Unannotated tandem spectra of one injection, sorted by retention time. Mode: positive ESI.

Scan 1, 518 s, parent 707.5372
64.026;7
106.067;7
122.097;100
123.100;19
124.087;9
129.988;8
242.859;9
284.948;8
305.804;8
307.138;8
314.312;8
342.220;9
398.357;9
418.237;20
474.199;7
474.308;31
475.306;17
530.369;12
542.680;9
586.426;10
643.398;9
705.463;9

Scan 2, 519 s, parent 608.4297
53.014;38
147.064;63
149.047;100
158.971;41
239.092;39
240.036;47
242.954;44
267.000;55
281.055;56
283.035;38
285.003;73
301.057;48
339.047;44
355.068;47
418.999;54
430.320;43
471.408;39
537.288;46
559.067;42
582.061;42
604.124;44
606.441;45

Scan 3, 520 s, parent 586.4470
170.038;9
213.126;8
226.098;10
231.110;8
250.059;18
268.141;11
282.160;11
283.166;8
286.157;12
306.122;24
362.188;77
363.183;26
364.188;10
418.245;80
419.248;12
474.311;100
475.317;35
476.327;10
530.374;16
530.383;35
531.377;17
586.442;8

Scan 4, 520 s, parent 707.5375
108.076;6
122.096;100
123.095;11
124.093;6
275.824;5
282.163;6
344.966;6
371.166;5
412.717;6
418.254;23
474.312;15
475.309;13
503.338;5
525.260;5
530.376;16
531.380;12
547.057;6
552.362;7
586.428;6
625.303;6
661.448;8
705.470;7

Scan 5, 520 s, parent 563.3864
77.024;32
98.983;33
240.165;30
240.965;30
247.152;28
254.147;25
264.729;35
291.208;26
308.290;26
310.307;47
332.250;30
339.124;28
361.150;30
369.224;26
434.197;32
451.239;29
487.682;26
488.794;27
491.169;34
495.421;36
560.421;27
561.389;100

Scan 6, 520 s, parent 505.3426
112.062;71
128.956;57
129.998;68
133.059;65
147.113;56
205.140;65
208.954;72
215.115;74
286.988;90
337.221;53
367.155;54
373.886;56
384.887;62
387.339;60
421.211;74
430.956;53
439.351;56
457.332;60
502.368;68
503.327;66
503.412;100
503.458;63

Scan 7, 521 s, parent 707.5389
102.115;8
122.097;100
123.023;7
123.055;11
123.095;20
155.107;8
158.963;8
184.201;8
199.059;9
216.932;8
362.189;10
411.347;9
418.244;20
474.310;26
475.317;14
530.378;10
531.369;11
531.403;9
586.434;11
587.439;10
588.428;10
705.517;11

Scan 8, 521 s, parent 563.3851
73.080;100
107.083;55
125.091;49
155.073;59
181.043;73
226.950;55
231.827;51
276.207;56
300.136;57
303.123;67
309.210;55
333.263;79
375.253;53
385.094;53
396.242;51
431.919;65
458.260;56
458.294;55
524.383;88
557.402;57
560.456;71
561.399;97

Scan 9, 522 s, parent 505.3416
102.106;56
125.091;72
129.991;81
160.109;68
207.208;84
215.072;56
226.120;89
239.164;60
247.133;100
282.043;56
331.199;61
344.237;58
405.255;60
462.240;70
463.306;63
465.317;61
465.369;68
466.322;65
467.432;56
493.089;65
503.319;61
503.418;58

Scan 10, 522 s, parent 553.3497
90.980;14
109.103;14
121.063;14
197.076;15
233.223;13
299.360;16
316.189;13
351.024;13
369.205;15
418.710;14
430.781;16
440.652;16
441.213;39
442.187;18
442.243;16
442.287;15
497.278;100
498.286;46
550.625;16
551.304;16
551.355;26
551.624;16

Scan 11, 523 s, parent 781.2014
122.098;45
123.100;50
158.960;39
226.953;45
265.956;46
267.000;40
281.059;45
282.049;48
285.010;39
301.074;46
305.219;45
341.023;41
355.040;39
357.061;60
359.036;44
438.987;41
454.955;43
455.303;42
531.916;47
588.401;42
684.439;42
779.538;100

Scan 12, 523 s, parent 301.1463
79.885;30
91.054;54
126.090;43
154.068;38
167.089;38
171.098;34
174.084;41
175.901;41
186.118;33
188.111;32
198.124;33
199.135;30
204.100;40
207.036;41
212.237;100
213.143;37
214.156;37
225.128;50
240.128;33
269.115;39
284.138;35
288.138;36

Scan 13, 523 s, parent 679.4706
133.990;68
159.056;77
191.172;56
198.116;48
256.165;55
291.319;60
314.287;88
327.064;57
375.314;60
387.221;58
454.403;48
461.892;49
511.231;56
530.366;55
621.374;47
631.303;73
661.669;49
675.461;48
676.473;58
677.442;100
677.837;58
677.935;77

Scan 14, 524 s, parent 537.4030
106.051;46
129.986;100
141.092;45
179.869;51
192.184;81
251.883;50
267.088;53
275.209;50
283.053;79
283.797;58
286.819;48
336.804;60
363.157;56
369.205;53
371.219;54
410.758;46
499.443;46
520.481;54
534.573;53
534.840;56
535.309;48
535.826;60

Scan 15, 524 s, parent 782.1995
57.035;11
101.059;11
117.091;18
122.096;27
124.085;12
150.128;12
208.029;11
227.055;11
260.141;13
281.052;16
285.056;11
341.005;11
356.238;11
358.066;11
373.189;12
388.178;12
486.539;11
583.488;11
742.980;14
771.176;14
779.536;22
782.190;100

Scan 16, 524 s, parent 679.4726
134.087;47
158.101;53
211.028;47
261.938;50
307.128;57
348.107;52
399.148;49
441.288;48
493.372;49
495.255;46
532.128;48
538.386;48
566.579;48
608.427;48
621.411;48
622.444;51
659.736;44
669.428;54
677.097;69
677.170;49
677.253;50
677.439;100

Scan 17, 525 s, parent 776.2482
147.067;57
207.028;49
223.064;61
224.064;58
225.041;58
267.002;63
281.049;100
285.009;59
286.004;42
297.940;35
299.067;93
299.154;35
342.009;38
355.072;90
356.068;93
357.074;69
359.031;68
371.094;53
429.078;42
431.082;42
516.370;36
774.164;44

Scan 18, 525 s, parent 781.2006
85.047;10
122.099;12
149.043;10
207.048;10
223.059;11
224.075;12
225.037;18
287.005;10
324.848;11
341.032;11
355.073;11
356.070;29
357.073;17
431.113;10
432.087;11
496.326;10
641.431;11
717.408;10
719.841;11
771.531;11
779.558;12
781.189;100

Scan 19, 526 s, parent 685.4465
107.966;57
146.915;81
225.037;63
240.119;75
249.124;59
273.801;92
324.328;62
341.025;100
359.031;70
401.972;67
429.099;57
483.270;56
537.402;70
545.336;65
552.292;57
609.380;56
621.432;57
650.435;70
663.776;84
680.515;57
682.458;57
683.550;67

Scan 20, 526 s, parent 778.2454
129.986;45
150.048;37
207.030;37
208.040;42
209.043;36
223.069;100
226.040;43
266.999;77
267.994;56
281.049;63
299.058;80
341.017;37
343.007;35
345.014;35
355.067;86
356.071;77
357.070;75
359.027;53
373.095;37
431.105;55
445.116;44
775.749;34

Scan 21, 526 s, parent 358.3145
100.077;19
102.094;18
171.101;18
174.092;43
185.117;24
202.129;18
223.102;18
232.155;18
243.076;20
259.195;22
283.120;18
286.216;19
296.085;18
327.241;20
328.252;36
342.279;48
342.379;22
343.274;19
343.283;22
343.294;19
356.193;22
358.312;100

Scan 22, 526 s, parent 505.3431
119.079;23
145.959;23
161.129;20
200.114;24
221.962;21
259.243;20
269.089;19
306.194;22
312.206;23
319.301;25
331.199;18
389.238;20
392.314;26
403.222;20
454.133;21
455.351;24
461.359;19
465.159;19
465.309;19
502.521;23
503.308;35
505.338;100

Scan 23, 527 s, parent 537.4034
125.138;48
163.937;50
185.107;45
204.174;58
212.136;48
218.071;45
246.973;59
254.299;55
265.065;47
295.834;53
323.163;46
328.033;54
363.240;49
367.206;60
369.205;100
400.110;50
425.814;48
483.086;54
512.668;61
522.930;47
523.468;47
535.386;63

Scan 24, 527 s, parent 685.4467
123.056;81
150.128;63
161.116;63
163.102;84
200.108;81
207.036;100
210.184;61
221.084;63
233.172;63
239.163;80
243.150;66
342.033;80
343.175;58
431.150;73
448.947;59
508.782;77
531.829;66
538.395;59
548.938;61
579.327;63
682.540;75
683.799;59

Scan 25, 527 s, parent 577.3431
77.000;15
135.079;14
162.958;12
168.935;28
170.934;17
190.952;18
196.956;15
218.924;13
223.875;15
225.956;12
240.960;100
241.967;18
242.962;48
373.116;13
379.928;14
409.148;26
411.139;31
453.301;14
463.391;14
575.352;25
575.525;18
577.335;39

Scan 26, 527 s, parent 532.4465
89.009;28
105.002;29
115.025;28
122.071;28
143.016;100
144.023;37
145.010;29
161.025;27
179.144;30
185.120;27
251.037;30
251.088;32
257.224;33
272.252;26
305.772;36
324.202;28
368.162;34
369.802;27
408.804;33
486.328;29
491.998;31
515.443;31

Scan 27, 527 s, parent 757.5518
117.094;43
175.951;52
221.120;38
228.208;41
243.934;40
304.198;38
309.136;39
361.884;39
398.790;39
447.295;45
450.310;47
537.380;60
565.059;40
606.871;47
608.411;45
680.327;39
697.046;39
722.128;39
723.711;39
736.143;41
755.493;100
755.850;47

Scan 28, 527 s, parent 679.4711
99.084;14
154.122;13
162.004;15
176.075;13
198.111;18
285.170;13
339.354;15
399.124;12
399.159;14
456.200;16
495.247;13
537.390;17
609.389;14
633.375;15
639.461;13
661.076;17
675.492;14
676.936;15
677.460;59
677.713;15
677.962;13
679.463;100

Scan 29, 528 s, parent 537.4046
174.818;18
278.225;18
281.779;20
299.061;21
299.977;17
335.155;18
350.208;20
363.791;18
369.207;100
370.216;32
381.828;18
450.860;18
476.464;17
487.453;20
487.998;18
490.225;17
493.558;18
496.689;16
502.762;18
504.325;23
508.033;18
522.462;17

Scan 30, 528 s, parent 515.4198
61.025;18
80.969;25
97.876;18
103.882;19
104.998;26
115.022;64
117.018;18
133.031;31
143.016;100
144.010;26
145.010;21
161.020;15
187.140;17
241.196;18
303.140;15
328.152;22
363.795;21
476.295;16
477.855;15
512.312;16
513.340;18
513.396;47

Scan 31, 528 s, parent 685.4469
115.959;61
122.095;52
171.007;85
171.096;57
215.083;68
215.761;100
299.757;55
304.885;63
305.059;55
359.042;57
403.438;59
410.141;56
435.234;67
487.071;73
538.372;65
637.384;56
669.670;73
670.464;59
682.161;71
682.754;80
683.423;76
683.664;57

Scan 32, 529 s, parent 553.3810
109.105;40
163.146;48
195.938;42
196.102;45
219.991;38
225.107;43
283.264;40
285.197;49
311.296;45
313.180;38
315.178;50
340.323;50
375.214;47
447.881;45
457.860;40
476.373;41
512.384;39
513.417;44
550.296;42
550.630;100
551.358;49
551.421;64

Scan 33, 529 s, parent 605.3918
137.111;16
148.104;15
198.136;25
229.126;19
298.143;16
337.125;16
402.139;17
404.154;15
413.312;16
418.263;16
472.302;18
474.502;21
477.781;16
519.296;21
537.394;100
537.680;19
538.388;42
539.319;22
540.378;17
602.479;17
602.574;18
603.399;54

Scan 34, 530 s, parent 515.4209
55.993;8
56.014;7
65.969;7
79.071;7
83.997;8
89.008;10
100.065;7
105.000;16
115.021;25
116.019;7
121.020;7
128.825;8
133.031;7
133.095;8
139.969;7
143.016;100
161.022;16
162.027;14
271.238;8
513.402;11
513.827;8
515.423;11

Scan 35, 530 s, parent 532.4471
104.999;18
105.105;13
115.022;39
142.080;13
142.902;14
143.016;100
159.111;14
161.026;13
165.165;13
209.149;14
294.324;13
317.237;15
329.221;24
329.780;15
369.132;13
381.191;13
385.176;16
418.230;14
441.313;15
472.298;16
488.323;17
529.412;25

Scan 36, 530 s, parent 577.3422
147.110;11
148.111;19
152.971;14
168.934;19
170.938;13
171.932;12
178.950;16
186.949;18
188.951;12
222.940;18
240.959;100
241.963;19
242.960;73
316.249;15
403.306;14
409.147;44
411.150;16
447.279;15
574.410;15
575.391;25
575.522;13
577.337;19

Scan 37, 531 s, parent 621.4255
168.941;20
170.934;16
188.949;22
204.006;14
240.959;100
241.957;20
242.956;85
243.972;24
351.327;14
409.145;46
410.141;29
410.172;16
411.147;47
412.142;18
576.108;14
577.325;30
578.334;32
579.335;50
580.324;20
618.461;14
619.369;19
619.404;19

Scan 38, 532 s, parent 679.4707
95.080;14
122.055;16
123.118;15
169.024;21
204.123;15
272.167;14
383.140;16
408.257;13
427.488;14
437.184;13
440.194;15
495.269;20
502.387;15
504.920;13
511.245;16
512.249;16
565.083;13
649.425;14
676.316;13
677.460;32
677.600;14
679.461;100

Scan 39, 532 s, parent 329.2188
49.973;34
145.013;24
151.110;25
159.979;25
162.932;23
164.940;23
180.941;23
187.007;26
189.125;34
199.104;37
222.980;27
225.161;33
229.129;22
232.996;25
240.268;100
253.953;23
257.157;25
283.107;23
287.264;23
301.144;22
312.164;22
327.389;38

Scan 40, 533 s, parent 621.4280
49.064;13
114.036;12
150.922;13
168.935;29
188.947;16
202.962;13
222.948;20
240.960;100
242.957;81
243.960;16
313.213;17
409.151;28
410.143;15
411.142;20
511.261;15
577.335;32
578.342;31
579.343;40
580.344;31
619.379;19
619.417;22
621.420;94

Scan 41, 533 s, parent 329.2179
141.071;32
144.927;29
149.033;32
152.993;41
165.079;36
166.948;39
172.108;60
178.931;29
182.941;40
184.942;36
185.118;43
194.875;36
202.129;43
207.043;37
228.182;45
240.266;100
264.823;42
307.160;30
310.254;32
316.190;39
316.243;32
327.198;43

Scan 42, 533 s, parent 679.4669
111.118;21
120.054;18
129.067;18
159.134;17
204.055;19
212.204;20
326.303;24
329.951;17
339.352;18
440.211;19
453.223;23
457.345;18
512.269;38
517.448;17
540.416;19
551.318;18
567.319;19
583.369;25
664.654;26
677.078;22
677.453;31
679.457;100

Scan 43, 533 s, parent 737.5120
67.984;44
119.086;43
161.101;45
163.154;43
205.106;51
225.113;53
350.716;51
352.941;43
357.231;37
402.228;45
478.457;42
511.287;38
556.811;37
567.329;44
607.412;43
669.368;38
670.440;65
699.469;46
700.947;42
703.674;37
735.469;100
735.523;96

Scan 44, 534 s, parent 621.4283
101.064;16
107.087;15
154.845;18
168.937;22
199.090;14
199.813;14
222.941;19
223.956;16
240.960;100
242.955;80
313.203;14
409.147;47
410.142;14
411.141;20
412.155;16
434.347;14
453.218;14
511.260;19
577.334;56
578.336;49
579.334;32
619.416;23

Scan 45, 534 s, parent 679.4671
148.929;16
195.067;18
309.267;16
361.147;25
398.147;15
419.339;20
435.206;14
512.241;19
537.385;14
539.376;17
545.918;16
551.303;15
551.338;26
589.335;15
624.385;25
639.327;17
643.930;31
675.975;15
677.352;24
677.422;17
677.460;39
679.460;100

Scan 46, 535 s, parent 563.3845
80.063;47
122.104;51
146.091;45
267.270;46
269.004;43
281.211;27
284.112;39
341.209;31
377.187;29
398.226;35
404.386;31
469.361;27
474.320;45
492.431;45
499.883;27
510.395;35
519.337;30
521.385;31
560.329;36
560.376;32
561.374;100
561.443;28

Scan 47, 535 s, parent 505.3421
122.121;21
144.811;17
160.130;29
171.068;21
171.101;18
224.126;18
242.276;19
250.099;17
254.229;18
315.308;17
320.176;18
338.860;18
342.136;17
380.833;18
386.055;20
419.204;17
446.042;23
447.283;21
461.179;19
476.264;17
503.386;37
505.335;100

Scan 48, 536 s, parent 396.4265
53.069;64
78.930;62
128.150;100
130.159;78
143.049;53
186.180;56
196.110;75
198.125;62
200.198;84
215.209;67
220.798;82
229.135;98
272.078;69
280.131;89
282.170;65
284.112;56
284.287;89
296.191;56
311.141;71
312.231;56
322.241;69
375.210;60

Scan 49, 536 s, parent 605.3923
122.091;14
125.093;14
230.877;13
244.166;12
254.191;15
282.969;15
301.780;12
361.191;15
458.550;14
473.428;13
475.756;14
508.199;18
537.388;100
538.386;38
539.384;15
545.349;13
559.429;14
560.357;13
585.312;15
601.470;12
602.564;12
603.408;20

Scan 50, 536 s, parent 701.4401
82.105;24
147.062;23
213.123;23
227.992;21
229.141;22
240.224;22
242.952;21
299.182;24
321.195;26
344.023;23
355.067;21
367.379;23
388.182;23
411.222;24
527.392;25
538.400;22
575.874;29
617.386;21
645.361;100
646.363;32
646.598;26
698.971;26

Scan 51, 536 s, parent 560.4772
105.003;61
109.094;52
122.091;51
127.064;45
172.065;58
177.091;45
192.095;70
245.082;61
331.173;54
345.132;45
347.194;67
348.152;45
369.190;45
381.093;48
391.211;52
392.775;56
431.282;60
449.095;48
473.328;44
489.150;50
556.829;42
558.403;100

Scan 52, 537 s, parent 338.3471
77.907;71
95.084;93
102.090;76
107.091;71
114.092;85
119.086;73
135.045;100
135.121;78
149.143;73
170.155;85
170.188;93
172.105;80
196.203;67
210.107;64
239.121;75
257.199;85
259.223;84
279.212;64
282.156;76
285.308;91
336.176;75
336.359;78

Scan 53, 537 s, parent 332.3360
83.062;13
91.056;25
91.077;21
119.086;12
137.113;17
147.935;14
173.090;10
177.083;16
180.086;14
195.122;17
210.135;25
215.223;14
231.134;11
240.269;100
241.283;4
289.996;10
299.158;17
299.220;11
317.085;12
319.141;15

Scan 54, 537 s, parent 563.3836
105.003;27
122.097;24
164.098;29
165.163;27
201.843;30
207.051;40
215.118;23
226.952;48
269.229;33
274.163;26
310.299;24
389.273;28
440.770;34
450.222;25
491.337;23
497.302;27
520.370;23
523.438;29
560.375;24
560.486;39
561.301;26
561.389;100

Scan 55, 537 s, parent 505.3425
93.069;76
129.989;97
137.124;81
197.115;83
229.199;100
282.253;60
318.814;59
326.245;59
339.260;71
356.051;74
393.194;90
393.241;62
399.223;65
429.325;74
437.355;60
444.829;84
466.310;74
467.402;69
468.323;78
489.217;83
503.358;62
503.426;62

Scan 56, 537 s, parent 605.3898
80.021;10
109.061;9
147.091;11
164.080;10
261.323;8
292.902;9
303.886;10
409.275;11
416.844;9
435.210;9
439.207;16
527.054;9
536.324;9
537.395;100
538.390;30
539.396;25
541.392;11
561.823;9
564.355;13
565.377;9
602.574;11
603.415;21

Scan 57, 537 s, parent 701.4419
186.124;28
226.950;32
228.133;25
277.220;29
300.278;26
339.348;29
340.360;24
356.051;26
366.373;24
405.087;29
526.341;27
528.256;25
537.389;48
645.363;100
646.360;54
662.772;28
678.098;25
698.482;28
698.980;46
699.451;30
699.512;51
701.437;34

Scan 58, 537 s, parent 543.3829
81.982;34
127.033;26
178.083;34
195.070;31
203.070;25
216.991;37
219.136;40
232.006;38
234.956;29
301.078;43
329.116;28
350.182;30
378.932;37
387.253;30
401.151;29
437.492;35
458.290;49
540.395;100
540.591;26
541.318;26
541.355;27
541.407;49

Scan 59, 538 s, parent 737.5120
158.962;61
174.134;54
176.794;66
226.948;75
241.101;49
370.082;68
432.279;61
439.196;46
467.806;68
496.827;47
527.817;54
532.684;58
561.375;52
581.253;59
608.751;56
621.407;58
679.596;62
733.657;56
733.970;47
734.549;54
735.173;92
735.478;100

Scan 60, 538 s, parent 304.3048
91.056;71
92.059;27
131.071;35
134.943;22
145.089;21
147.113;20
165.806;28
171.104;27
173.080;20
202.149;29
206.147;33
212.239;100
213.152;23
217.084;24
230.191;23
232.200;28
239.170;23
241.150;31
246.130;28
246.183;20
302.284;28
304.303;31

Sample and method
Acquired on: maXis
This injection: extract: methanol; dose: 10 µM; run type: standard
Title: NIH Pharmacologically Active Library
Repository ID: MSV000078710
